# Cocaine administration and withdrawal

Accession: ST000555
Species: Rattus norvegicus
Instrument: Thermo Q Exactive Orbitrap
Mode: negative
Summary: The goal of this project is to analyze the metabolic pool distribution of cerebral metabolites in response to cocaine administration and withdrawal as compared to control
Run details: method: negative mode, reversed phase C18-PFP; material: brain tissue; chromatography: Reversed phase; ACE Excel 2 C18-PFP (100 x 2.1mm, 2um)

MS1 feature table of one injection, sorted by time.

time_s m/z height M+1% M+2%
36 133.0 2.5e5 4 -
36 454.7 1.1e5 13 -
36 103.0 9.9e4 - -
36 440.8 5.6e4 6 -
36 147.0 2.7e6 6 1
36 96.9 1.2e6 - -
36 292.9 9.4e5 - -
36 171.0 5.3e5 5 -
36 269.0 5.2e5 4 -
36 366.7 4.6e5 - -
36 390.7 3.6e5 - -
36 129.0 3.5e5 8 14
36 245.0 1.7e5 - -
36 357.0 1.6e5 - -
36 259.0 1.5e5 - -
36 464.6 1.2e5 - -
36 488.6 1.2e5 - -
36 343.0 8.9e4 - -
36 117.0 7.6e4 - -
36 115.0 7.0e4 12 -
36 176.9 5.9e4 - -
36 101.0 5.9e4 - -
36 300.1 2.1e5 9 -
36 397.9 2.0e5 - -
36 495.7 1.2e5 20 -
36 174.1 7.0e4 14 -
36 161.1 6.4e4 14 9
37 387.0 5.7e4 - -
37 528.7 5.6e4 - -
37 146.0 2.1e6 - -
37 244.0 3.2e5 - -
37 258.0 2.3e5 - -
37 430.8 1.6e5 15 -
37 132.1 1.4e5 - -
37 102.0 1.2e5 - -
37 355.8 5.6e4 - -
37 504.8 5.5e4 - -
37 333.1 2.2e6 9 3
37 289.1 1.2e5 20 -
37 128.0 7.0e4 - -
